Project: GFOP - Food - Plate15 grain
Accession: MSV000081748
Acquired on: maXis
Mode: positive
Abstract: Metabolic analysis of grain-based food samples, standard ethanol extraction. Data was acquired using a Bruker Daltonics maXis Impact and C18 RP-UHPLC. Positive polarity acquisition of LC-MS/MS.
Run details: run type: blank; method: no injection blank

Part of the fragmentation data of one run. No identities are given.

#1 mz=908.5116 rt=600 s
283.9982   79;
303.9868   82;
305.9201   44;
305.9813   999;
306.9820   233;
307.2640   43;
307.9842   77;
604.5373   52;
906.5096   59;
908.5079   571

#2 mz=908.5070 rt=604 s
104.1079   41;
283.9963   93;
305.9799   999;
306.9803   170;
307.9892   45;
603.5342   55;
906.4981   57;
908.5068   593

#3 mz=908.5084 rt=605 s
284.0017   48;
303.9878   64;
305.9808   999;
306.9831   190;
603.5309   43;
604.5322   42;
906.4970   46;
908.5121   529

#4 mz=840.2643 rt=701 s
99.0787   286;
117.0905   495;
157.1077   229;
175.1320   518;
184.0730   352;
186.1213   576;
215.1418   246;
233.1780   326;
307.2663   444;
313.2012   218;
351.7295   235;
371.2377   246;
380.2488   564;
409.2626   481;
409.7642   292;
438.2837   553;
438.7870   421;
467.3078   570;
467.8094   332;
496.3305   590;
496.8270   278;
525.3503   999;
525.8533   369;
554.3703   470;
554.8763   218;
583.3972   392;
612.4130   309;
612.9170   318;
640.9434   278;
679.4727   235;
680.4680   280;
737.5028   386;
795.5464   409;
802.0399   343;
838.3050   498;
838.5647   384

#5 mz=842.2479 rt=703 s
175.1353   105;
184.0783   68;
215.1446   50;
273.1841   59;
302.2072   62;
307.2661   116;
351.2233   79;
389.2480   77;
409.2695   128;
438.2910   112;
438.7938   58;
447.2963   70;
467.3057   176;
467.8118   55;
468.3189   50;
496.3312   140;
496.8294   80;
505.3255   72;
525.3525   142;
525.8534   112;
554.3685   77;
554.8735   67;
583.3918   128;
583.8966   61;
612.4094   92;
613.4201   62;
641.4310   63;
641.9388   82;
670.4678   49;
670.9592   46;
679.4690   56;
737.5063   59;
802.0524   72;
838.5621   59;
839.5716   53;
842.2501   999

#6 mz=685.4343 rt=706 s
684.4557   66;
684.7091   118;
684.9670   50;
685.2137   22;
685.4379   999

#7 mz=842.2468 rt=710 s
99.0813   60;
101.0972   59;
108.0859   46;
175.1317   67;
186.1215   61;
233.1727   48;
247.8317   78;
307.2625   57;
380.2545   51;
389.2430   59;
409.2658   141;
447.2952   57;
467.3113   106;
467.8021   59;
496.3354   121;
496.8263   47;
505.3336   52;
525.3498   112;
525.8570   83;
554.3766   206;
554.8741   108;
583.3982   86;
583.8939   70;
612.4133   107;
612.9059   58;
621.4185   60;
641.4235   70;
679.4614   45;
737.4971   48;
795.5388   69;
796.5385   56;
838.2969   62;
838.5612   72;
839.0568   57;
839.2896   62;
842.2486   999

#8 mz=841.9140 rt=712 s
108.0867   56;
117.0921   68;
175.1340   81;
186.1242   47;
233.1686   59;
307.2581   89;
380.2488   95;
389.2554   54;
409.2643   46;
438.2817   87;
447.2949   73;
467.3087   90;
496.3337   142;
496.8335   103;
505.3317   42;
524.3347   54;
525.3417   76;
525.8481   47;
554.3582   74;
554.8738   81;
555.3749   59;
583.3925   129;
612.4172   81;
612.9178   62;
621.4195   47;
641.4371   71;
670.9605   44;
699.4774   56;
737.5092   59;
795.5411   88;
796.5440   54;
838.3112   135;
838.5580   169;
838.8029   67;
839.2892   47;
841.9133   999

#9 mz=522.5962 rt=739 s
115.9635   66;
270.3208   75;
520.5480   50;
522.6005   999

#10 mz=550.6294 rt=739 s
550.5305   42;
550.6278   999

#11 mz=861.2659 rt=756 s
87.0451   41;
99.0778   50;
115.0741   46;
117.0917   88;
157.1036   42;
175.1311   42;
177.1166   62;
186.1221   117;
233.1774   50;
307.2640   72;
371.2396   61;
380.2378   43;
409.2678   66;
438.2821   106;
467.3055   67;
467.8051   57;
496.3327   113;
496.8303   43;
525.3508   57;
525.8543   55;
554.3710   57;
583.3834   52;
583.8956   76;
612.4178   84;
612.9080   73;
621.4131   47;
641.4319   49;
641.9392   51;
679.4561   56;
699.9821   66;
795.5412   47;
853.5748   55;
858.6130   57;
859.6193   52;
861.2619   999

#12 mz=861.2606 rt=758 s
215.1402   49;
307.2574   70;
409.7630   50;
438.2815   122;
438.7840   72;
447.2943   48;
467.3131   126;
467.8049   59;
496.3323   119;
496.8237   55;
505.3463   48;
525.3500   130;
525.8547   65;
554.3761   94;
554.8741   63;
573.4887   52;
575.4932   56;
583.4008   67;
583.9033   80;
612.4172   60;
612.9131   41;
641.4410   66;
670.4604   43;
679.4499   52;
853.5881   63;
854.5774   42;
858.2772   53;
858.6130   75;
859.2836   52;
861.2614   999

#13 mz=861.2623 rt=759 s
99.0810   69;
115.0734   61;
117.0912   56;
233.1758   61;
307.2656   50;
409.2665   123;
409.7650   50;
438.2881   90;
447.2904   53;
467.3118   71;
467.8141   82;
496.3292   88;
496.8347   80;
505.3246   48;
525.3508   125;
525.8530   58;
554.3734   68;
554.8666   87;
583.3950   113;
583.8907   83;
584.4022   49;
621.4223   62;
641.9316   53;
670.4509   65;
737.4918   51;
795.5290   59;
858.6194   63;
858.8346   75;
859.6153   57;
861.2615   999

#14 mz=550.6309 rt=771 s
547.4020   43;
550.6282   999

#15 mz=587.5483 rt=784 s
585.3987   12;
587.5488   999

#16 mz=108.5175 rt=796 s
57.9385   917;
72.9384   375;
87.0030   740;
96.0063   344;
97.0101   719;
99.9482   999;
101.9499   689;
106.0149   542
